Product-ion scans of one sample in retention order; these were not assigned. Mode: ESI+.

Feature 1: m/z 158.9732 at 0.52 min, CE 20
[56.9433/42%;59.0483/100%;59.6070/16%;70.9565/42%;114.9871/47%]

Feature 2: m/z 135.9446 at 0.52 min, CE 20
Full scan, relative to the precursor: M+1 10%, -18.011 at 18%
[63.1412/100%]

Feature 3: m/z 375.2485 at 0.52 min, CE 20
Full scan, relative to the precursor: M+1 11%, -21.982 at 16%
[102.8952/5%;110.8788/5%;160.0858/28%;247.1647/5%;268.9359/23%;337.9361/20%;375.2495/100%]

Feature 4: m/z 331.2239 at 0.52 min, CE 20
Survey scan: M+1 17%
[43.0546/100%;71.0860/47%;167.9174/45%;174.0338/64%;191.0359/45%;192.9608/48%;223.9400/51%;258.2494/44%;275.9068/12%;331.2233/95%]

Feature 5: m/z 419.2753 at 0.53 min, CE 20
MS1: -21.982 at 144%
[79.0550/80%;79.0672/20%;144.8448/15%;158.9291/100%;167.8239/15%;241.8395/58%;302.0028/15%;311.2910/34%;371.7008/15%;419.2764/97%]

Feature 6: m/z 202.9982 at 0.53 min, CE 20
[105.0346/100%;172.4303/100%]

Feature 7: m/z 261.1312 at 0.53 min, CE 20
[43.0550/82%;55.0540/100%;108.9280/16%;131.0017/84%;136.9906/16%;141.9575/59%;167.9360/16%;261.1299/79%]

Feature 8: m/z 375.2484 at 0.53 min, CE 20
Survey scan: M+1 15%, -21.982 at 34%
[97.1024/7%;251.0297/31%;268.2667/16%;375.2468/100%]

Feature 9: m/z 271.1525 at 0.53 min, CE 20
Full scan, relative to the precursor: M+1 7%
[45.0331/100%;55.9346/40%;160.9104/43%;192.9715/37%;218.0772/9%;254.2479/68%]

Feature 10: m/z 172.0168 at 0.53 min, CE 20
[55.0552/79%;90.2878/16%;95.0320/16%;144.0552/100%]

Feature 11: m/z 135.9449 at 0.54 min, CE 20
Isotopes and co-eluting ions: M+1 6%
[55.9349/100%;66.2560/21%;88.8569/21%]

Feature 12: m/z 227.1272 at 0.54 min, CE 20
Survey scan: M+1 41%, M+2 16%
[45.0341/100%;87.0425/76%;113.7706/21%]

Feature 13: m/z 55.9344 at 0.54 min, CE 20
[41.7448/9%;55.9338/100%]

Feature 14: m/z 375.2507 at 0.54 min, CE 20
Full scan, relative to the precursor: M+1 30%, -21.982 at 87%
[138.9128/43%;148.0516/9%;175.0240/9%;224.2054/9%;231.2830/9%;375.2495/100%]

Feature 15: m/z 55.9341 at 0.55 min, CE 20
[55.9343/100%]

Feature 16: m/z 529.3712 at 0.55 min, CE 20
[229.4318/100%;442.9608/15%;481.2258/15%]

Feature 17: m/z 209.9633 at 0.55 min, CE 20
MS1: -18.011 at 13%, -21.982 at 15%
[44.9920/100%;193.0028/55%]

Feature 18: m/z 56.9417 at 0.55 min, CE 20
[55.9358/100%]

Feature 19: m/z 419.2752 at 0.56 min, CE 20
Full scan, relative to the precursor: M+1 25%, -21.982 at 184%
[97.9468/23%;131.1564/23%;133.8884/23%;209.8768/67%;229.0392/23%;260.7744/23%;276.8780/90%;283.2896/54%;341.8788/67%;359.2196/100%;419.2713/67%]

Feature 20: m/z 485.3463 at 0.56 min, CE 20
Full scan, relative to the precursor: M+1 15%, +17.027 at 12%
[45.0339/100%;46.0364/71%;228.9940/9%;255.1628/38%;291.2347/26%;329.9001/45%;359.2034/77%;395.8906/23%;438.1744/51%]

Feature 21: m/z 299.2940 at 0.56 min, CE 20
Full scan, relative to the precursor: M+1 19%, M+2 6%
[55.0538/100%;73.0648/50%;151.1487/38%;191.9518/55%;299.2937/38%]

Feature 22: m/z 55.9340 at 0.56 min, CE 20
[55.9335/100%]

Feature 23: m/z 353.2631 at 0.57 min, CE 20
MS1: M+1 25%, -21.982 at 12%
[45.0325/100%;57.0698/62%;121.0643/31%;227.9674/45%;280.8577/49%]

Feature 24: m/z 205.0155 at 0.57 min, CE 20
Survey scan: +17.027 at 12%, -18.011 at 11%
[72.5995/30%;72.9361/100%]

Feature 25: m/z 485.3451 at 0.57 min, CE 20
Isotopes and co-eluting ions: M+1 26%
[45.0332/100%;165.0910/31%;192.1149/12%;286.0283/11%;348.6697/11%;353.2654/23%;358.8174/46%;429.8343/11%;485.3424/22%]

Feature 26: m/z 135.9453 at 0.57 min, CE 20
[49.4052/29%;72.9363/100%;113.1812/29%]

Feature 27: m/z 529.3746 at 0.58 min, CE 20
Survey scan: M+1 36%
[45.0336/98%;45.9482/16%;90.8771/16%;165.0865/100%;222.2775/63%;315.1773/63%;494.3330/16%]

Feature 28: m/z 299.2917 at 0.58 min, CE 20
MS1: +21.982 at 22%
[44.0212/26%;57.0707/100%;69.0704/22%;97.1011/24%;114.9137/19%;205.9317/12%;206.2064/5%;224.9848/23%;299.2940/12%]

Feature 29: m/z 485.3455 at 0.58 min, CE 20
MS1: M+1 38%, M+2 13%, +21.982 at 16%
[43.0555/68%;45.0344/100%;81.0716/59%;201.9264/37%;225.1527/31%;315.1809/39%;337.3987/10%;384.1854/10%;389.1421/34%;390.8964/10%;395.4871/10%;485.3510/26%]

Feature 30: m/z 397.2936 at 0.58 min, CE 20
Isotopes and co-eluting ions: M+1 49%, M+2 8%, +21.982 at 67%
[44.0576/34%;45.0329/100%;57.0708/31%;71.0863/38%;73.0306/12%;121.0655/42%;147.1046/59%;165.0900/33%;304.1042/9%;305.8161/37%]

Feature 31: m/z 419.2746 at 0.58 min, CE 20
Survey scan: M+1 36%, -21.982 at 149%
[61.0397/51%;359.2200/17%;384.8017/9%;419.2718/100%]

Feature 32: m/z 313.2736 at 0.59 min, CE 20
[57.0700/56%;146.8622/100%;191.9144/78%;195.1747/18%;221.0300/64%]

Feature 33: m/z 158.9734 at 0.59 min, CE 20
[55.9337/61%;56.9417/100%;59.0489/52%]

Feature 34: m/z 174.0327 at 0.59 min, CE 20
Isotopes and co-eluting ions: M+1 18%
[42.0643/14%;103.0549/100%]

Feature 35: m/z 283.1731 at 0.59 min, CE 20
[41.0392/59%;43.0537/61%;43.6654/10%;45.0338/89%;55.0532/100%;56.2914/10%;81.0703/41%;104.3190/10%;107.0853/54%;163.0026/34%;163.1480/39%;165.1648/79%;179.0218/39%;223.1547/49%]

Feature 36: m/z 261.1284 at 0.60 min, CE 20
[43.0217/100%;56.9654/77%;158.9763/65%;169.0229/96%]

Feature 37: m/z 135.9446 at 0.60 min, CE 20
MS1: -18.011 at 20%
[62.0135/31%;72.9375/100%]

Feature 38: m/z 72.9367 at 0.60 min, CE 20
[49.1096/100%]

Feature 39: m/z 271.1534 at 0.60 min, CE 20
[57.0688/100%;178.9216/95%;200.1131/16%;212.9510/68%]

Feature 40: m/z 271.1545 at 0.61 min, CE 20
[55.9329/47%;154.3654/20%;160.9092/100%;174.9639/80%;187.0786/80%;190.7753/20%;209.9636/80%]

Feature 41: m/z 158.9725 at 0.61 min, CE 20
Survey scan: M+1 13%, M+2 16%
[55.9336/67%;56.9425/100%;84.3292/16%;126.5004/16%]

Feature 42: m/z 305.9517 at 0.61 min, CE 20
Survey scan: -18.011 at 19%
[73.1993/100%;90.6855/100%;127.3929/100%;140.9781/100%]

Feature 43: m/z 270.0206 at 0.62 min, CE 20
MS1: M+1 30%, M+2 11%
[45.0323/100%;172.9054/30%;242.2499/26%]

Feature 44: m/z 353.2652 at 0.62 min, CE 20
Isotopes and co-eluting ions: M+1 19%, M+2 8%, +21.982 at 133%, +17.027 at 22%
[43.0539/100%;73.0302/49%;129.9711/27%;227.8631/34%;258.2476/5%;305.7729/5%]

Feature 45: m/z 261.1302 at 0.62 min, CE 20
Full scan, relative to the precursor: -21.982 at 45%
[106.9944/30%;139.1181/30%;189.1852/30%;248.7190/30%;261.1325/100%]

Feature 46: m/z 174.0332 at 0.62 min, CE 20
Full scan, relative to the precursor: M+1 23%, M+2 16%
[72.9870/100%;166.6512/21%]

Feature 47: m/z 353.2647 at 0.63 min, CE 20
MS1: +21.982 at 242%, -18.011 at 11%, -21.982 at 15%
[45.0332/100%;57.0713/100%;165.0900/31%;230.9821/62%;259.8786/48%;331.1794/43%;339.2083/12%]

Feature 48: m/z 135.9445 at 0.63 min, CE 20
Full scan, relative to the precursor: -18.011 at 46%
[66.9410/100%;76.6657/100%]

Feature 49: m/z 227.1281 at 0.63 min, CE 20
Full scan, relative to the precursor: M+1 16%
[43.2282/17%;44.2071/17%;54.0440/100%;79.7204/17%;100.1492/17%;118.6808/17%;119.0698/17%;130.9985/85%]

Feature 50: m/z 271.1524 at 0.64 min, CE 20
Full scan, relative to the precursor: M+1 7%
[45.0325/100%;123.0175/16%;174.9825/79%;192.9614/51%;194.9838/65%]

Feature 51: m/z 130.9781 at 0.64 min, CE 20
[55.8653/100%;78.4040/100%]

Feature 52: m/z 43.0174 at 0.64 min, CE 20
[45.4329/100%;45.5739/100%;51.9630/100%;61.2473/100%;305.5091/100%]

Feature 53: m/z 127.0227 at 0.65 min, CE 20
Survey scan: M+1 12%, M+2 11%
[49.9081/19%;57.8863/19%;57.9544/19%;59.0497/100%;93.7493/19%]

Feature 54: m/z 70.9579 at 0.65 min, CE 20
[44.6870/18%;53.9393/71%;55.9367/100%;56.6384/51%]

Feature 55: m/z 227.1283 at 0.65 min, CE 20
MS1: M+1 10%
[53.0370/69%;60.9868/100%;78.9170/19%;104.9574/92%;183.9808/94%]

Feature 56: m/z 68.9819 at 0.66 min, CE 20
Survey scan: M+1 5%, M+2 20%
[58.9639/100%]

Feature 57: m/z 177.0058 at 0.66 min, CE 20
[51.9924/18%;56.9676/60%;97.0076/100%;105.1651/18%;126.7799/18%;139.8011/18%]

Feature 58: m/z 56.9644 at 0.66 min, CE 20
[55.9588/8%;56.9348/26%;56.9647/100%]

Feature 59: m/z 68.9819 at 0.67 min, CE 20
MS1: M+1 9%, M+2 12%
[55.9349/100%;62.5208/26%]

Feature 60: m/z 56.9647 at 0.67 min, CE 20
[55.9348/100%;56.9654/70%;249.0562/14%;443.8080/14%;487.0564/14%]

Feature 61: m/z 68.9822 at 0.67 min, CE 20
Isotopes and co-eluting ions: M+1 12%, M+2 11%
[44.8658/100%;58.0023/100%]

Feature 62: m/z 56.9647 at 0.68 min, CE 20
[55.9473/13%;55.9575/24%;56.9644/100%;117.5824/3%;134.4382/3%;224.4455/3%;434.3102/3%;443.8345/3%;515.7401/3%]

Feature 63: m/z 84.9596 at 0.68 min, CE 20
[40.9696/100%;55.9573/4%;56.9648/17%;71.9517/48%]

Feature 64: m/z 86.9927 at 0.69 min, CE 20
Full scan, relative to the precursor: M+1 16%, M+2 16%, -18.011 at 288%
[41.9880/93%;42.9580/85%;43.0024/100%;55.9553/19%;73.9488/39%]

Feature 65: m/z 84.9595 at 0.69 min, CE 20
[40.9697/100%;56.9641/33%;71.9519/52%]

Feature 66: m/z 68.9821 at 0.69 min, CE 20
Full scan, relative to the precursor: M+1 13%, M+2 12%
[40.9877/100%;41.8423/15%;43.9025/15%;58.9974/66%]

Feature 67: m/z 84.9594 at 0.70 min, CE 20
[40.9699/100%;56.9644/34%;71.9517/41%]

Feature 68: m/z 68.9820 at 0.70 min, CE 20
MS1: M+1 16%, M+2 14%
[40.9867/100%]

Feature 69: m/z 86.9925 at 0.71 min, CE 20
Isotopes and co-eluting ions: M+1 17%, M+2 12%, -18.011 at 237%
[44.9624/28%;56.9846/8%;68.9826/100%]

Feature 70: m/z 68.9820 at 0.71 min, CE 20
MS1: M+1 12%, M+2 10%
[40.9868/100%;53.0382/90%]

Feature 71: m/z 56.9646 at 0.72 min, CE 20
[55.9342/10%;55.9570/14%;56.9415/16%;56.9647/100%;56.9738/13%]

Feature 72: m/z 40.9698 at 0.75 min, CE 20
[55.9570/100%;133.7775/24%;288.5003/24%;426.9066/24%]

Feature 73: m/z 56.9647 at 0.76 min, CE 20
[40.2300/5%;41.0017/3%;56.9646/100%]

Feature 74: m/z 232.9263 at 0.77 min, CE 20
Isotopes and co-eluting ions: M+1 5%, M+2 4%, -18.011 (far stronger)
[40.9696/88%;82.0653/43%;84.0839/55%;84.9599/30%;86.9926/57%;102.9430/52%;130.0861/45%;132.0204/25%;140.9180/32%;158.9279/100%;170.9309/41%;172.1369/36%;204.9347/31%;221.0227/35%]

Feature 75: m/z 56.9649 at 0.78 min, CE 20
[56.9650/100%]

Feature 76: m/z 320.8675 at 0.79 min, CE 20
[40.9697/58%;84.9574/66%;90.9759/66%;124.9364/36%;125.9389/34%;191.0754/30%;198.9397/81%;199.9414/100%;200.9360/60%;202.9337/29%;214.9145/31%;216.9502/68%;218.9505/56%;235.9592/74%]

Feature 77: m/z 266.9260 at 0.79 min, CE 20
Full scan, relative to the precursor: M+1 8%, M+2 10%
[84.9581/37%;108.9612/84%;146.0204/67%;174.9662/60%;178.9530/88%;206.0794/100%;225.2025/70%]

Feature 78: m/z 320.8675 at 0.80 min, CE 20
[56.9690/26%;84.9599/100%;88.9528/24%;90.9868/26%;122.9242/24%;124.9230/26%;196.0278/39%;200.9385/34%;216.9510/39%;217.0855/25%;218.9479/81%;225.9520/29%;237.9610/28%;250.9404/27%]

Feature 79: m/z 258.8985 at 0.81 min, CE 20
[40.9688/26%;84.0822/21%;84.9593/99%;112.9202/28%;124.9396/53%;154.9513/31%;182.9618/26%;198.9401/100%;199.9436/42%;206.9676/27%;216.9529/56%;217.9496/23%;218.9857/23%;234.9595/44%]

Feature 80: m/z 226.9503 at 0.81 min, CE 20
[43.0538/83%;56.9632/35%;57.0735/100%;167.5370/15%]

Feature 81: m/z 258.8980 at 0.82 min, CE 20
[40.9705/40%;44.0494/12%;56.9641/23%;71.9513/13%;84.9599/100%;129.1357/14%;154.9503/25%;188.9557/22%;198.9389/21%;200.9428/26%;216.9488/26%;218.9487/16%;234.9618/40%;235.9622/22%]

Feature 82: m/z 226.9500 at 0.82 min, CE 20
[64.7373/18%;83.0593/100%;182.9449/57%;206.5813/18%]

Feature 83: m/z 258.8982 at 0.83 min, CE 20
[40.9606/44%;40.9705/38%;55.9562/13%;71.9522/34%;84.9586/100%;122.9236/59%;124.9383/40%;143.0003/11%;144.3348/8%;144.9486/22%;198.9417/31%;217.9473/22%;234.9607/33%;235.9628/20%]

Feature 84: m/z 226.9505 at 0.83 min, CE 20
[46.9864/100%;71.9530/45%;104.3576/11%;168.0646/36%]

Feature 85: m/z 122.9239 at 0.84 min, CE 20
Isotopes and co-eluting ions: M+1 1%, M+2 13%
[66.0347/100%;71.2611/19%;82.5747/19%;96.8919/19%]

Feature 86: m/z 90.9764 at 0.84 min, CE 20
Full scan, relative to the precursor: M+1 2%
[50.9999/100%]

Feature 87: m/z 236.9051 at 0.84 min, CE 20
[41.9481/22%;82.9865/22%;106.9989/100%;200.9678/24%;206.0304/22%]

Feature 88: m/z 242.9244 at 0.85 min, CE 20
[40.9608/100%;50.3353/10%;90.9817/72%;97.8469/54%;113.9838/54%;191.8710/10%;200.9746/40%]

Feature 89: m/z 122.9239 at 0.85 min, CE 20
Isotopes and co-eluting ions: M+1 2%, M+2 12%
[46.2833/26%;46.4524/26%;83.0593/100%;84.1611/35%]

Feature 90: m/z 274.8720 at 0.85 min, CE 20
[40.9698/95%;61.9653/16%;69.7684/16%;130.9328/82%;140.9112/58%;176.9424/56%;187.1053/69%;198.9450/53%;214.9141/65%;214.9247/100%;232.9310/62%;233.9260/24%;234.9277/69%;272.9122/96%]

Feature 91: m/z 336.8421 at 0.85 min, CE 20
[69.0302/65%;121.0104/61%;122.9267/48%;144.9069/54%;186.9131/48%;201.8886/41%;206.5110/30%;218.9109/43%;218.9835/86%;220.8739/42%;260.8553/44%;262.8466/54%;267.9240/41%;277.0706/100%]

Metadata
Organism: Homo sapiens
Mass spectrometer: Bruker TIMS tof MS
Extract: FASP residue (concentrate)
Material: urine
Sample: chromatography: Reversed phase; Bruker Intensity Solo 1.8 C18-2 (2.1 × 100 mm 1.8 μm 90 Å)
Data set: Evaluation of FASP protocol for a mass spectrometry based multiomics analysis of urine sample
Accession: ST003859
